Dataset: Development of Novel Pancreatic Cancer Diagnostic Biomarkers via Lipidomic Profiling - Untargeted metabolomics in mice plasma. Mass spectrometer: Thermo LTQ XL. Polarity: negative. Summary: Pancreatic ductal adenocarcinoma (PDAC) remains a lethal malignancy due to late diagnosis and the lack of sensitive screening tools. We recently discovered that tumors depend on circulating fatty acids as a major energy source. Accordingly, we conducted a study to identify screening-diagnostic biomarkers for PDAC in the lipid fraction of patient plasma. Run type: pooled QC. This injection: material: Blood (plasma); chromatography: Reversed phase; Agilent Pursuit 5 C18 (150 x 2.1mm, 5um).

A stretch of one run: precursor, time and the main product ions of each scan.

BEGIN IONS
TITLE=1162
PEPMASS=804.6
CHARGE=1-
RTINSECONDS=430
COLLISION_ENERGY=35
744.6 999
END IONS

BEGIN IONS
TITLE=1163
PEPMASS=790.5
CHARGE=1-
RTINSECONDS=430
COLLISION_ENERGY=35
229.2 35
283.4 999
284.3 83
327.4 534
480.5 285
729.8 420
730.7 96
END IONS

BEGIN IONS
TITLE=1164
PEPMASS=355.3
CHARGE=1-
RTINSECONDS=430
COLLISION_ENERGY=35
151.0 63
250.2 38
252.0 51
256.0 74
267.1 87
293.4 424
294.5 299
295.4 81
297.4 73
309.4 109
310.5 283
311.5 999
312.6 41
323.9 39
325.3 38
335.4 180
337.2 607
338.1 92
END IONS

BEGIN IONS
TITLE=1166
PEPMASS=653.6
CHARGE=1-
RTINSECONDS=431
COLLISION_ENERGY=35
499.7 39
518.6 32
580.8 33
607.7 999
608.9 113
END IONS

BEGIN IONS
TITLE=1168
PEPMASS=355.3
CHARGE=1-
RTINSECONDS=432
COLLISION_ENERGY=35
143.1 185
167.2 75
199.4 80
252.1 127
255.2 378
275.4 325
293.3 441
295.5 55
309.5 715
311.4 999
312.0 67
336.5 285
337.5 99
340.2 94
END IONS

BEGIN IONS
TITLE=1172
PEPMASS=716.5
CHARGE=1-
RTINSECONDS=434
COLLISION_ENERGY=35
255.4 529
281.3 999
282.3 71
452.4 134
477.4 60
493.4 32
526.1 36
573.9 37
647.9 38
672.0 50
673.5 56
END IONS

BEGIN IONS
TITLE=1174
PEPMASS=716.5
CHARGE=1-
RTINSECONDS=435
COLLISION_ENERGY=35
255.2 440
256.5 35
281.3 999
282.4 100
374.1 42
452.5 154
478.7 56
589.5 33
671.7 43
673.4 36
END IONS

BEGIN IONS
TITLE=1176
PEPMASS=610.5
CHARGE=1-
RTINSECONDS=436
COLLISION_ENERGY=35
476.8 47
564.7 999
END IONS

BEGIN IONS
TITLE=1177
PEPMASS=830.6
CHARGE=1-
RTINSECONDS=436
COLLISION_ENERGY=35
770.0 135
770.8 999
END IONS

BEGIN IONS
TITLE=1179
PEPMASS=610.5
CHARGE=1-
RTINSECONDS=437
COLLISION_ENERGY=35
476.3 37
564.7 999
591.4 45
END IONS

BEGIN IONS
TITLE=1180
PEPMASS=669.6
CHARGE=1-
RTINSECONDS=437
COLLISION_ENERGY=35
623.7 999
624.8 99
END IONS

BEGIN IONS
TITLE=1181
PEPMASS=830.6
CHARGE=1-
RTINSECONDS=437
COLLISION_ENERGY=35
770.7 999
END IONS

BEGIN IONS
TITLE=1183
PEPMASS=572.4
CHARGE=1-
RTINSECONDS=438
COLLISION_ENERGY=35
220.2 45
221.0 51
230.2 101
233.1 999
234.2 171
267.3 150
268.4 35
525.4 55
527.5 65
529.0 85
END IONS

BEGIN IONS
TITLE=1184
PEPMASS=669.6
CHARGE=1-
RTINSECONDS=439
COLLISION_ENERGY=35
622.8 75
623.7 999
624.8 126
END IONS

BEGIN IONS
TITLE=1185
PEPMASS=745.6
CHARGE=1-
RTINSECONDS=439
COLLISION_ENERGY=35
255.3 67
281.3 202
282.3 50
480.5 46
699.7 999
700.9 204
END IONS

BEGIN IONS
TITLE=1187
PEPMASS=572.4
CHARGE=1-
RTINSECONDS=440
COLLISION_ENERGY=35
205.2 66
220.1 93
233.2 999
234.2 41
267.5 99
525.6 39
529.5 52
543.1 49
END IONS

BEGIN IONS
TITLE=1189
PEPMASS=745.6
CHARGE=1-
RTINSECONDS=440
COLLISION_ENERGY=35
281.3 196
282.4 94
283.5 68
379.6 36
480.5 116
698.9 155
699.8 999
700.7 63
701.9 102
726.0 37
END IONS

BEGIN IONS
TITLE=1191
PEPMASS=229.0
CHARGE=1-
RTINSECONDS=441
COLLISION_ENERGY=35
75.0 97
124.8 88
129.0 198
140.9 153
146.2 49
157.2 112
167.1 619
170.7 46
172.8 95
183.4 719
184.0 84
185.4 686
186.1 37
197.3 288
211.1 999
212.0 93
229.0 85
END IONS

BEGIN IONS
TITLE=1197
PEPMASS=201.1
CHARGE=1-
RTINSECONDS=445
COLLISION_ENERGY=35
130.2 282
139.1 470
140.3 423
155.0 380
156.9 999
158.8 164
168.8 127
173.1 361
182.3 197
183.1 456
END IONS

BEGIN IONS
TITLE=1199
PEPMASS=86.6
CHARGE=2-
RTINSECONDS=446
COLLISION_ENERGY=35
86.9 999
END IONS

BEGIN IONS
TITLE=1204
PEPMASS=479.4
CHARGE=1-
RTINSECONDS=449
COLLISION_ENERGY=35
155.9 100
182.7 87
198.3 247
239.1 212
267.1 384
281.3 610
351.3 191
363.5 323
393.3 76
406.8 79
407.5 214
408.2 114
434.6 447
435.8 999
437.0 217
461.5 131
462.3 102
479.5 144
END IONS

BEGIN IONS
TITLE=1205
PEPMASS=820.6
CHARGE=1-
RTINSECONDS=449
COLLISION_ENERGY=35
279.4 47
770.8 999
END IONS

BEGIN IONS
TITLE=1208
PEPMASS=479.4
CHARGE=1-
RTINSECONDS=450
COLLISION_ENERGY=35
155.1 104
197.0 117
239.1 68
267.2 80
307.0 84
309.3 161
323.4 67
324.3 111
329.0 74
400.6 88
406.2 143
407.6 183
416.3 80
421.3 84
433.7 198
435.6 999
459.5 185
479.6 151
END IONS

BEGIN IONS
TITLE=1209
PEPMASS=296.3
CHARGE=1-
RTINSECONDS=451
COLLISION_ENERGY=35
137.8 85
154.8 187
163.0 85
183.1 214
199.0 266
205.3 330
221.2 113
235.2 483
236.4 107
249.9 204
253.1 626
254.8 451
263.0 113
264.4 146
265.1 152
275.3 314
277.2 999
279.4 231
END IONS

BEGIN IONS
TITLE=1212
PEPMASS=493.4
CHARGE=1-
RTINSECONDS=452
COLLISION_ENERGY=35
155.0 159
170.2 275
267.3 238
323.1 204
337.3 367
351.3 514
365.5 214
379.4 160
383.2 303
393.6 170
421.7 359
422.7 131
447.7 718
448.6 968
449.8 999
450.6 725
475.8 144
493.5 191
END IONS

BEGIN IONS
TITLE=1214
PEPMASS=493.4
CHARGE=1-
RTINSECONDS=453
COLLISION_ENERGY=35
181.1 125
183.2 200
281.1 187
295.3 568
307.3 139
309.4 422
337.4 270
377.1 170
393.3 289
421.6 279
431.6 126
435.4 127
446.2 528
448.6 999
449.5 460
450.7 258
473.4 819
474.6 259
END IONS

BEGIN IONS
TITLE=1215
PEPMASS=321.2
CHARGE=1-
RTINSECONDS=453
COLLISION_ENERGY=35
105.0 151
123.0 286
151.0 73
207.1 235
209.1 214
222.9 100
249.0 446
255.3 133
259.4 149
261.0 251
262.2 197
276.1 239
277.4 874
278.5 100
289.2 140
301.4 999
303.0 179
303.6 102
END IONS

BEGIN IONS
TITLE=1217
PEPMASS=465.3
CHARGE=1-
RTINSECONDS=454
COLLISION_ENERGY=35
281.2 142
295.1 226
337.3 265
379.3 218
397.6 400
398.5 331
401.8 280
402.7 166
404.5 122
407.7 233
419.4 502
420.6 501
421.5 999
422.5 369
445.4 268
446.2 186
447.5 123
465.4 235
END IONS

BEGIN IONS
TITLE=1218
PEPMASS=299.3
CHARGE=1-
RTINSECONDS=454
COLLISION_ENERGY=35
90.0 67
115.0 62
149.9 115
205.2 64
223.3 86
237.1 754
239.2 82
240.9 80
253.5 341
254.2 524
255.3 999
256.4 94
263.3 67
266.1 97
267.1 214
268.3 94
279.7 112
281.4 243
END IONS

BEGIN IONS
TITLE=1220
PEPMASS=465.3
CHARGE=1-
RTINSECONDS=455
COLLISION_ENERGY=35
196.2 269
233.3 180
267.3 212
295.2 336
354.3 147
365.3 256
397.3 210
402.8 175
403.5 342
404.3 253
408.3 198
419.3 201
420.7 381
421.7 999
422.6 200
446.4 155
447.6 216
448.4 139
END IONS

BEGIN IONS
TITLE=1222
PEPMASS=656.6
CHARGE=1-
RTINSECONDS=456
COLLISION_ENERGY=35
610.7 999
END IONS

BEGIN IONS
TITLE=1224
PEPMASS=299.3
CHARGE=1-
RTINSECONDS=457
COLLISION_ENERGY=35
170.0 78
175.8 148
195.2 67
211.2 95
213.2 326
225.5 71
227.4 140
230.2 346
231.0 132
237.4 142
242.5 154
253.4 324
254.4 224
255.3 999
256.9 108
268.5 95
279.2 295
281.3 990
END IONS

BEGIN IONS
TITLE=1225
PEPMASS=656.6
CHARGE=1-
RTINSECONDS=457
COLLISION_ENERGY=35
609.8 80
610.9 999
END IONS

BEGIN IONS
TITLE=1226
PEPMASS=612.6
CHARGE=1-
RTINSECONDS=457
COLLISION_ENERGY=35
267.3 59
312.4 40
354.5 44
366.6 38
367.6 54
476.2 53
566.7 999
576.2 43
END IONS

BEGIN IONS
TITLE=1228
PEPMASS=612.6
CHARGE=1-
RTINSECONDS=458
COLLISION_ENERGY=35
267.4 37
311.4 57
313.4 33
367.6 31
476.4 57
566.6 999
593.8 32
END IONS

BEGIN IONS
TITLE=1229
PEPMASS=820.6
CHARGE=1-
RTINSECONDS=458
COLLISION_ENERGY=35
751.8 37
759.7 228
760.6 54
770.7 999
END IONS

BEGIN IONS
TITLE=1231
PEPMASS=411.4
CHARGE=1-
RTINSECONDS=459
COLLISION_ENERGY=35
144.9 117
281.4 94
323.5 107
339.3 188
340.6 138
342.4 319
343.3 296
348.5 151
349.5 227
364.4 110
365.5 648
366.4 98
367.5 999
368.5 292
390.8 183
392.5 85
393.5 271
394.6 100
END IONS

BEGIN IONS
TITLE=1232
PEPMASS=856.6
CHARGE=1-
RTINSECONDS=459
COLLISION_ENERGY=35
794.7 62
795.6 192
796.7 999
END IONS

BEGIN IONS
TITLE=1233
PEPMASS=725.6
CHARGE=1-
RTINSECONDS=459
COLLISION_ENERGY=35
277.2 35
279.2 103
281.3 42
283.4 50
365.2 290
387.4 124
420.4 45
421.3 180
443.4 127
444.4 60
462.3 37
678.7 109
679.8 999
706.8 60
END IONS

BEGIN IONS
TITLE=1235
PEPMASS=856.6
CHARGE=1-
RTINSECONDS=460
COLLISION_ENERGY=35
794.9 34
796.6 999
END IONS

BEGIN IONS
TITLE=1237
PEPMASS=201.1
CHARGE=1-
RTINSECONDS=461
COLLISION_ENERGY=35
58.9 197
86.9 192
96.7 98
99.0 193
101.1 92
116.1 92
136.0 98
138.8 680
140.9 491
145.8 101
155.1 628
155.8 418
157.1 891
159.7 130
172.3 212
173.0 193
183.2 999
184.9 135
END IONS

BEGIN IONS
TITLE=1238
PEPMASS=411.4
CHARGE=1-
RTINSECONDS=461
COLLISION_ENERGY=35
145.1 118
255.3 121
256.1 49
297.0 112
307.5 61
311.5 202
323.7 94
340.4 118
342.6 106
343.4 249
349.3 165
365.5 211
367.2 999
368.6 129
384.4 98
385.2 62
391.3 204
393.6 135
END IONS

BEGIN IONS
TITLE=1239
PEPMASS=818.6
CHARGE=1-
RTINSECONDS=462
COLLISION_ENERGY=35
750.6 224
757.8 43
758.7 999
END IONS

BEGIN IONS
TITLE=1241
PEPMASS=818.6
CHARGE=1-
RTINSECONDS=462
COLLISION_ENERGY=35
281.4 33
750.6 229
758.7 999
END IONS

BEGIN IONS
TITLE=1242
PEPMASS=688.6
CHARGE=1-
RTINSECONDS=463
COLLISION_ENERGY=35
265.5 32
491.3 36
543.5 35
571.7 33
619.8 60
621.0 251
621.8 76
642.0 284
642.8 999
643.8 206
644.9 44
645.8 65
654.9 30
656.6 36
END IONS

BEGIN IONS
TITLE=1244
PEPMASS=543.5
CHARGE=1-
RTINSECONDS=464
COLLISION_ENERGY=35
176.0 259
281.4 565
320.5 382
347.5 342
375.1 782
397.2 687
406.7 611
425.6 240
430.6 251
445.7 284
462.6 338
476.1 879
476.9 321
485.4 350
487.6 727
499.7 999
524.6 553
526.5 662
END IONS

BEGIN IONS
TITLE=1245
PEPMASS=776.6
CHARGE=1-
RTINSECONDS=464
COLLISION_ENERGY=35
259.4 60
283.3 504
284.2 91
303.3 81
327.3 479
331.5 72
405.5 73
448.6 67
464.7 60
466.4 999
467.7 71
701.1 56
717.0 55
729.5 153
731.0 55
731.9 71
734.0 53
760.0 58
END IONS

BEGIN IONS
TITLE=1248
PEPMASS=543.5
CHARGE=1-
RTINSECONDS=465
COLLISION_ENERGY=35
245.3 457
271.4 333
313.3 177
387.4 243
405.6 359
406.9 398
408.4 498
438.1 956
441.5 298
453.7 708
457.5 603
471.5 701
475.8 857
483.4 414
500.2 999
524.0 219
END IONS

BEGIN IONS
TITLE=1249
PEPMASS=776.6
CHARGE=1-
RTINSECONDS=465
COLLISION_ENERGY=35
283.3 425
284.5 69
303.3 102
327.3 620
328.2 47
405.4 64
448.4 66
464.4 51
465.5 69
466.5 999
467.5 73
490.6 96
729.9 53
732.0 49
END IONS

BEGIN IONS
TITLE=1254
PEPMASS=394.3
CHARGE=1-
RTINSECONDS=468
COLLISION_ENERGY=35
259.4 39
265.3 35
283.5 129
305.3 76
320.0 46
325.6 82
326.3 54
327.5 241
333.3 60
335.4 72
338.1 32
347.1 185
349.4 999
350.5 207
351.5 328
373.3 154
375.3 177
377.5 142
END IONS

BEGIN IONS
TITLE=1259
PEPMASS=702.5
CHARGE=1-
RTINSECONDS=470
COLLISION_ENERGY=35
255.2 170
281.3 227
363.4 772
364.5 302
365.5 974
366.5 153
391.4 124
393.4 135
417.3 113
419.4 979
420.6 223
421.4 999
422.3 175
464.5 146
613.8 116
633.9 129
655.8 215
656.9 132
END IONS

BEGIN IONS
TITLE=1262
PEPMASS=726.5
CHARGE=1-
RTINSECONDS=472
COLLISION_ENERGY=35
279.3 999
280.2 86
281.3 31
345.3 43
389.4 65
391.4 45
419.5 85
445.4 71
446.4 45
447.5 100
464.4 318
465.4 41
679.8 246
680.9 113
END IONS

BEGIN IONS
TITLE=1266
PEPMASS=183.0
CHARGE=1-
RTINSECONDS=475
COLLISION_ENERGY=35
100.9 157
114.0 135
122.9 131
137.0 175
138.9 999
153.2 70
165.2 377
167.7 365
183.0 64
END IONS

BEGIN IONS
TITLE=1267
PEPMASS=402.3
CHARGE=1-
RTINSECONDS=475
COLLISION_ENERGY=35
267.2 114
281.6 149
299.7 99
304.6 168
316.4 90
320.5 100
335.4 72
357.4 75
358.4 303
359.4 87
369.3 97
371.4 110
373.3 344
374.5 136
375.5 169
383.6 314
384.5 999
385.5 165
END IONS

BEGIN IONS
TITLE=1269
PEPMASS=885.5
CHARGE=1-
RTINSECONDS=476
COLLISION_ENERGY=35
281.3 79
283.4 999
284.5 166
297.1 147
303.2 314
417.6 67
419.4 510
579.4 78
581.5 916
582.5 106
599.5 246
600.5 86
601.4 107
750.8 128
822.9 164
823.7 639
824.7 280
825.8 90
END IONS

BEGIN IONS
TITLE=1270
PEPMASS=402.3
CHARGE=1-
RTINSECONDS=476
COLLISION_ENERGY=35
265.5 98
267.4 128
281.5 111
304.3 184
313.1 110
316.4 541
318.6 81
320.3 220
329.6 88
345.4 214
357.1 194
358.3 360
359.1 141
369.5 97
373.4 999
374.5 237
384.3 632
385.5 195
END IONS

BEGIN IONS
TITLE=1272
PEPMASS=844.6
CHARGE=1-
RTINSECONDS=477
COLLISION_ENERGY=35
279.3 33
784.1 82
784.7 999
END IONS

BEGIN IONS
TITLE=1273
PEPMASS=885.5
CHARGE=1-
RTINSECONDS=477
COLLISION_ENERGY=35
281.5 82
283.3 855
284.4 127
297.2 123
303.3 383
315.1 71
419.4 499
420.4 123
439.4 82
579.6 98
581.4 953
582.5 190
599.5 266
601.5 230
748.8 134
750.7 210
823.6 999
824.7 348
END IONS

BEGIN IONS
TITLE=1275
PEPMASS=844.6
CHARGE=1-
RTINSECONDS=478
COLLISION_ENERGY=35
784.7 999
END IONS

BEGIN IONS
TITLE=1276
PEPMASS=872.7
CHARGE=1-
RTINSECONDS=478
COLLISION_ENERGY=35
738.6 37
811.9 50
822.7 84
826.8 999
END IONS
